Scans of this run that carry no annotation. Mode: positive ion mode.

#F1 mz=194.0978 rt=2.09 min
78.9779 6
82.9152 7
84.9414 14
98.0416 15
100.9130 4
103.0002 6
107.0332 33
108.0348 5
109.0212 7
109.0615 8
110.0442 7
113.9275 7
116.8915 7
122.0686 6
124.0934 5
128.9679 8
134.8750 8
134.9473 4
135.0284 100
136.0346 8
136.9382 6
139.1026 6
143.9668 9
148.9993 10
154.9304 8
162.9066 6
177.8941 4
179.9509 9

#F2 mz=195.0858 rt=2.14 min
85.9431 7
88.9109 8
98.0419 14
100.0567 8
105.0266 8
106.9221 8
107.0334 28
107.0511 6
108.0348 7
113.9470 10
127.8545 5
129.0066 8
134.9245 9
134.9497 7
135.0299 100
136.0337 6
143.9113 8
147.0217 7
154.0570 5
167.0451 7
171.0061 8
180.0939 7

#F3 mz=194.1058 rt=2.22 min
79.0337 5
83.9216 4
84.0584 6
84.9390 9
91.8844 6
98.0422 6
107.0321 72
108.0330 18
120.0597 5
123.9451 6
129.0180 6
135.0292 100
140.9442 7
145.1171 4
149.0968 5
150.0006 7
160.8938 6
168.9168 6
178.9093 9
186.9115 5
186.9309 5
194.1096 10

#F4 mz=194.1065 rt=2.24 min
76.9078 3
77.0185 3
103.0379 3
105.0299 3
107.0325 47
107.9442 2
112.0275 4
113.9218 3
118.9272 3
124.0595 3
132.9792 3
135.0290 100
136.0316 8
137.0495 3
152.0735 4
177.8991 3
183.8988 2
187.9249 3
194.1049 10

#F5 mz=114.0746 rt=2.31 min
82.0153 10
86.0410 100
87.0468 11
89.9273 7
90.9289 20
94.0450 8
105.9124 5
108.9422 10
112.0615 7
114.0751 75

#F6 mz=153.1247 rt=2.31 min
77.0186 10
85.0200 10
88.9714 11
96.0616 21
106.0482 11
107.9317 11
107.9872 8
117.9540 12
117.9802 12
125.0931 9
134.9234 9
153.1260 100

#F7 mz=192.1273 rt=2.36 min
84.9408 8
90.8827 7
105.0516 25
106.0533 6
107.0323 93
115.0444 4
133.0497 6
135.0277 100
136.0715 6
143.9474 8
166.9745 6
186.9282 9

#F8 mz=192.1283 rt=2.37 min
79.0353 7
95.0313 6
96.9897 10
105.0519 22
106.0456 7
107.0320 78
112.0246 10
126.9433 9
131.0526 5
133.0510 10
135.0293 100
168.9319 8
168.9674 10
180.9415 12
186.9103 10

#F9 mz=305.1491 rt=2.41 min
84.9409 17
86.0785 14
87.0257 8
98.9604 5
110.0537 8
120.9405 11
174.9191 8
178.9913 5
181.1138 7
182.9274 8
183.1046 7
194.9401 9
197.0903 6
198.0173 9
200.8424 10
203.0148 5
209.1186 8
245.1147 6
246.8756 6
247.0578 8
250.8618 7
252.9247 8
253.8748 6
258.8435 8
260.9438 4
265.0966 7
265.7121 7
267.8934 6
274.9807 4
280.9404 4
290.9031 6
305.1491 100

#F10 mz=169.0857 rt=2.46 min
81.9369 12
84.9399 100
88.9335 7
88.9652 8
98.0428 5
102.9545 18
121.0662 8
122.9998 8
125.0934 14
133.0583 7
134.9128 8
146.9587 9
154.0055 8
158.9526 8
162.0521 6
164.9981 14
169.0869 12

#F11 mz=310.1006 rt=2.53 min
84.9396 3
99.9370 5
110.9564 5
138.0520 4
149.1187 4
156.0531 3
158.9158 5
169.0696 5
180.8750 4
182.0520 9
183.0587 5
186.1129 5
191.1048 4
206.0677 8
209.9205 4
210.0470 24
210.8739 6
211.0468 6
218.8658 5
220.9083 5
230.9040 4
231.0416 5
238.0748 100
238.9092 4
239.0828 16
240.0837 9
248.8915 11
249.9496 6
252.0557 6
275.0497 4
282.0709 23
283.0703 14
284.0703 5
287.1065 5
288.9313 7
310.1004 51

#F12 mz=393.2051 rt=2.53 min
83.0429 10
84.0626 14
87.9421 10
115.9439 10
123.9986 9
139.0691 8
142.9854 8
163.0980 8
181.0739 12
193.0790 9
194.9245 7
196.0543 10
200.9973 7
212.9895 15
224.9433 9
236.8591 9
241.9970 11
251.0493 11
276.1015 8
282.0139 10
285.0445 7
294.1666 8
297.9207 8
307.1716 6
308.9790 6
330.1328 13
331.1056 8
336.8481 11
340.8709 8
342.0832 9
345.1772 8
359.9005 8
393.2093 100

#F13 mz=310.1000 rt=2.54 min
84.9409 7
97.0097 4
112.0679 5
114.9047 5
135.9901 5
137.0569 4
140.0538 4
164.9032 6
174.8806 5
177.0639 4
182.0502 4
189.9705 5
191.0429 4
204.9222 5
210.0461 23
210.0779 9
211.0373 5
223.0501 4
230.0053 4
231.0722 4
238.0748 100
239.0778 19
240.0862 6
241.0625 8
247.0440 4
258.8682 5
268.9161 5
277.8997 5
282.0708 43
282.8928 4
283.0694 7
284.1197 5
288.9192 5
294.0522 5
301.0405 4
310.1006 64

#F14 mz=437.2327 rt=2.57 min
97.0111 13
102.0368 14
153.0921 9
164.9026 9
214.8745 9
229.0529 6
234.9484 9
243.0737 13
254.2204 10
272.0620 14
275.9429 9
288.9949 8
294.9963 10
298.9026 11
304.8291 10
309.8099 13
311.0529 9
323.9910 13
327.3436 11
330.2237 14
333.8167 8
334.0582 11
365.2294 8
368.8953 9
378.8654 5
406.2786 12
434.3019 13
437.2340 100

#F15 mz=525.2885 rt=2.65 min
80.9291 7
86.0773 6
97.0458 8
115.0355 12
129.0788 10
147.9798 9
153.0010 6
165.0880 6
198.9283 9
218.0616 6
218.9116 7
231.1147 5
232.8336 8
248.1581 7
269.2091 9
310.9280 8
310.9650 5
312.8502 5
316.8521 9
328.1965 6
328.8907 7
333.8835 8
342.8934 7
349.1904 5
352.8582 6
354.9119 8
360.3961 8
367.0217 6
382.9804 6
430.4189 10
467.3065 6
469.2982 9
470.7971 5
477.8327 7
512.7584 12
525.2859 100

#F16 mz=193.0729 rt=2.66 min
80.9271 5
84.9406 17
92.9329 10
92.9799 10
98.0437 7
107.0320 77
107.9441 11
108.0356 17
114.9044 8
118.0279 13
123.9496 6
131.9046 8
132.9071 8
135.0298 100
136.0330 18
151.0092 5
152.0772 14
155.9937 7
163.9921 8
168.9084 8
171.1836 4
171.9485 8
176.9720 7
181.9069 14

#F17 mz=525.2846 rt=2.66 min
84.0651 11
86.0714 5
105.0545 8
120.0630 7
129.0844 4
135.0325 7
158.9463 7
159.0616 11
175.1027 7
183.1333 9
191.0124 7
228.9028 10
232.9134 6
233.0318 7
244.8228 6
245.7275 6
259.9026 6
298.9742 6
302.1144 6
332.8958 11
336.8635 8
344.9126 7
371.0911 7
372.2111 11
378.0189 8
395.8588 8
406.8647 11
422.9867 9
439.2438 5
466.2223 7
467.8353 5
477.2086 7
501.3448 5
516.7790 8
523.1983 7
525.2867 100

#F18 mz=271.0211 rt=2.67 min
74.9801 3
80.0333 5
84.9400 5
92.0314 69
93.0346 2
108.0275 100
111.0472 6
114.9933 3
116.0109 8
134.9786 3
136.0438 3
155.9970 81
157.0042 13
158.0120 5
165.0623 4
170.9634 4
174.0279 2
192.8998 4
199.0165 3
200.8620 2
213.0621 3
220.9130 5
222.9384 5
229.0206 3
242.9096 5
254.8899 4
271.0241 7

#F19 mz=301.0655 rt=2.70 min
80.0315 4
92.0311 7
94.0382 6
116.0145 4
129.0874 6
129.9143 5
136.9149 6
145.0477 9
152.9955 6
155.9968 27
158.0084 5
162.9790 5
167.1392 6
178.0458 6
197.0121 4
208.0019 6
213.9653 5
214.0313 4
215.9764 9
217.1108 5
217.9600 6
226.0124 7
231.9856 10
235.9731 13
253.9849 7
261.0013 4
271.9939 19
290.0060 4
292.9842 6
297.9955 5
299.0132 5
301.0654 100

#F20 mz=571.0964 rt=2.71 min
226.0158 3
279.0824 5
293.0081 12
301.0652 100
302.0687 15
303.0643 6

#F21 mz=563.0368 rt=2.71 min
124.0688 9
136.0621 6
155.9970 32
157.0034 4
157.9953 4
166.0467 5
186.0206 6
197.9825 5
204.0336 10
235.9683 3
271.0200 15
279.0847 58
280.0784 18
290.0047 14
293.0059 100
294.0081 14
295.0036 14
308.9705 19
312.0146 4
326.9840 21
327.9819 4
329.9843 5
332.9179 4
344.9933 26
345.9915 7
347.0267 4
347.9921 3
348.9926 7
350.0150 3
356.9710 4
363.0019 46
364.0112 3
364.9999 3
475.9300 4
507.7803 5
521.9944 4

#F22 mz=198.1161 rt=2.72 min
80.0314 3
80.9558 3
81.9416 3
86.0755 3
91.0358 100
92.0383 11
93.0464 3
96.9314 3
96.9866 4
97.9186 5
98.0416 5
98.9650 3
107.0434 8
108.0255 7
109.0313 3
109.9915 3
122.0579 3
132.0409 5
134.0581 4
136.0874 3
140.9459 4
141.1246 3
150.9554 4
153.9582 5
154.0465 9
155.9954 6
156.9489 3
157.0155 4
162.0263 3
165.0505 3
169.1203 4
171.9734 4
174.9705 5
177.0251 3
180.0320 8
186.0930 3

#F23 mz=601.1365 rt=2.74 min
86.0791 6
97.9726 9
110.0533 6
129.0876 6
144.0702 8
173.1150 10
178.0719 7
182.0711 9
188.0988 8
266.1203 8
279.0831 11
284.1308 8
297.1145 7
303.0563 7
307.7848 6
310.0817 6
317.0289 7
323.0499 100
347.9954 8
354.0393 7
360.0353 12
363.0008 20
373.0681 8
398.1950 9
412.9150 9
443.9522 7
457.9060 8
465.0345 13
466.5330 9
472.9963 6
477.9590 7
479.9417 6
496.6078 8
498.0412 10
553.8126 7
556.4343 8

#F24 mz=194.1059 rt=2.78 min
91.0341 6
98.0397 4
107.0326 55
112.9330 5
114.9917 4
119.0286 6
126.9384 3
132.0023 10
133.0671 5
134.9714 5
135.0282 100
136.0316 4
139.0589 4
141.9542 5
148.0611 3
165.8901 5
171.9709 3
181.0984 5

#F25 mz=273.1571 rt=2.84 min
78.9034 4
80.0291 10
81.0350 8
84.0601 5
84.9386 7
92.0309 65
93.0345 7
108.0266 100
108.9797 5
110.0439 10
116.0135 22
129.0845 5
132.0279 5
140.8999 3
150.0896 5
155.9974 35
157.9917 4
160.9519 9
176.9255 5
181.8994 6
192.0967 4
192.8987 4
193.8953 6
194.9346 5
203.1169 5
206.9148 4
213.1446 6
228.9095 5
234.9398 5
242.9157 4
251.9903 7
269.8514 9
271.0167 4
273.1576 57

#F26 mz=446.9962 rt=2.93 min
80.9284 10
92.0294 10
93.0361 10
106.0369 9
130.0003 16
131.9978 12
155.9973 100
157.0021 39
191.9530 9
219.0373 9
250.9571 7
270.9994 8
285.0136 72
286.0192 10
287.0135 45
306.9732 7
322.9605 28
323.1761 8
323.9574 9
324.9602 9
325.9589 9
340.9707 31
342.9730 26
344.9634 13
358.9803 85
359.9893 19
360.9813 23
361.9790 7
362.9893 15
369.7571 9
376.9966 78
377.9978 18
378.9910 27
379.9960 17
392.9187 7
398.0522 8

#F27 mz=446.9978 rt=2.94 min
76.9084 5
108.0263 11
111.0382 5
130.0044 16
155.9981 100
157.9943 10
167.9599 6
187.0658 5
205.1185 5
208.9999 6
223.0207 7
234.0985 6
285.0133 51
286.0208 7
287.0164 22
289.0064 6
322.9610 51
323.9608 10
324.9628 21
328.9482 6
340.9726 36
342.9650 10
346.9844 6
348.9140 6
354.9081 8
358.9834 59
359.9881 13
360.9763 14
361.9799 7
367.9557 6
376.9926 49
378.9914 27
379.9936 14
392.9207 5
400.0207 5
424.9272 5

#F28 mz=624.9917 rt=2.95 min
331.9492 2
353.9473 2
393.9595 3
413.9746 3
455.9867 3
475.9887 3
477.9929 4
540.0052 16
558.0146 4
622.0283 100
623.0333 16

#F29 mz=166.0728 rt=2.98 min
79.0357 6
84.9415 100
98.0428 10
101.0052 6
102.9525 9
103.0368 8
104.9647 5
108.0627 5
115.9151 9
119.9442 7
120.0635 18
120.9617 5
132.9441 6
132.9977 4
134.1273 6
140.9823 5
141.0110 6
142.9899 10
143.9832 8

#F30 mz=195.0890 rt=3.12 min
84.0210 6
84.9427 8
85.9269 8
91.0367 6
98.0414 4
107.0311 64
108.0364 14
111.9192 6
118.9197 9
120.9369 8
124.0948 9
124.9737 6
134.8835 6
134.9167 11
135.0283 100
137.0309 15
138.9941 6
158.9171 7
171.0348 9
188.9575 6
191.0004 7
192.9678 8

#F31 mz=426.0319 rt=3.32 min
84.9390 6
87.9947 8
92.0293 7
108.0273 31
109.0369 7
118.0100 9
132.9202 8
140.0520 6
155.9984 100
157.0016 7
168.1449 5
169.0000 8
177.0473 6
183.0837 6
199.0636 5
201.0357 7
206.9452 5
210.0160 8
220.0850 7
224.8841 6
226.0249 6
230.9152 6
232.9180 5
234.1109 7
247.0434 25
288.8070 9
308.9575 7
311.0065 9
314.8905 5
318.8328 6
336.9843 10
347.8035 6
350.1041 7
353.9336 6
359.0031 6
421.0036 6

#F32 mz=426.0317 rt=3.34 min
92.0335 16
105.0285 7
108.0275 25
116.0096 6
134.9180 6
139.0433 7
155.9979 100
157.0963 8
158.1438 5
165.0585 5
166.0517 6
182.0691 4
183.0720 7
207.1134 5
224.9609 5
246.8692 4
247.0412 5
266.9072 7
267.8494 5
272.8610 5
274.9635 4
277.9034 6
285.1041 4
289.0878 5
302.8556 5
305.1099 4
310.9748 7
314.9345 5
324.0050 4
325.9112 5
329.0216 5
338.0432 7
339.6617 8
355.8695 4
365.1041 5
420.7735 5

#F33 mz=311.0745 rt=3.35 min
80.0280 3
92.0314 34
93.0383 3
99.0404 2
108.0276 45
109.0247 3
110.0457 5
126.0541 3
127.0355 5
139.0703 2
141.0342 2
147.0670 3
154.0506 6
155.0549 4
155.9973 60
156.0632 100
157.0005 3
157.0392 2
157.0613 4
157.9935 3
160.0881 2
164.8607 2
173.0432 10
212.1062 3
218.0136 7
218.8628 3
230.0704 2
238.0789 4
245.0908 5
260.0892 3
262.9185 2
288.9200 2
311.0743 16

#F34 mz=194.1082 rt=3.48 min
77.0180 6
81.9349 4
84.9410 8
85.9260 5
107.0325 48
108.0370 7
134.9246 5
135.0295 100
136.0340 8
141.9792 5
144.9949 8
160.9790 8
161.0004 6
161.9875 7
178.8791 5
187.0167 5
194.1059 13

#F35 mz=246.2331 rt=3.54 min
84.9398 7
85.0839 6
88.0568 43
88.9337 5
89.0610 5
102.0748 15
102.9548 5
106.0690 5
120.0627 11
130.8690 4
130.9125 3
134.9061 5
135.0517 6
138.9127 9
140.9093 6
155.0644 4
172.0998 5
180.9102 7
198.8948 5
202.2047 24
204.0699 3
228.2222 23
229.2216 9
246.2329 100

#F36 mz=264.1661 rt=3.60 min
88.9320 10
91.0356 46
92.0367 15
101.0060 11
105.0525 24
106.0585 20
115.0377 23
116.0333 13
117.0526 74
129.0504 13
141.0566 27
144.0425 10
152.0528 9
153.0572 14
155.0760 32
157.1815 9
172.8754 9
179.0732 45
180.0774 19
188.9092 8
191.0718 100
192.0796 37
193.0883 18
204.0801 29
205.0940 41
206.0934 23
212.9229 17
217.0903 18
218.0978 46
219.0395 11
219.0981 14
220.9172 11
231.1045 9
233.1213 58
238.1467 10
260.9160 11

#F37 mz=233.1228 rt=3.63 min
88.9170 10
91.0350 8
92.0399 9
99.9706 10
105.0541 35
107.0657 10
112.9053 10
115.0374 30
117.0514 10
124.9584 10
129.0520 20
141.0534 8
153.9608 7
154.0634 9
155.0737 25
156.0750 10
179.0673 5
181.8963 9
187.9243 11
189.0846 6
191.0736 44
193.0846 11
194.8458 12
198.8985 8
202.0631 8
203.0750 18
205.0852 9
218.0988 64
219.1027 29
226.9452 9
233.1241 100

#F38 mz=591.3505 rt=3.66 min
91.0357 9
105.0518 3
117.0576 4
155.0756 2
172.0723 3
179.0688 2
191.0734 5
233.1217 21
234.1304 2
246.8694 2
273.1168 2
278.1800 100
279.1832 16
280.1838 3
292.8636 2
332.8521 3
358.8873 2

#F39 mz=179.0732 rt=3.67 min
79.0351 12
80.9735 13
84.9420 16
98.9560 9
103.9896 12
119.0325 13
122.9320 16
124.0188 15
124.9730 16
129.0493 15
134.9268 14
136.0378 12
136.9145 13
151.0369 8
152.0478 100
153.0473 11
165.0302 13
169.0471 15
177.0547 36

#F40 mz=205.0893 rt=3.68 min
80.0280 8
84.9418 14
91.0348 23
95.0703 6
103.0371 17
107.0315 9
127.8456 5
128.0416 6
130.8750 7
131.0310 7
132.9340 7
134.9041 7
148.8815 4
155.0470 30
155.1380 4
160.0296 7
163.0857 7
165.0565 6
166.9958 8
176.9285 9
178.0628 17
179.0746 16
179.9542 7
189.0581 24
189.9857 6
190.0634 25
191.0721 7
202.0331 8
202.0672 45
203.0741 100

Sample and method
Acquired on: maXis
Run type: pooled QC
Method: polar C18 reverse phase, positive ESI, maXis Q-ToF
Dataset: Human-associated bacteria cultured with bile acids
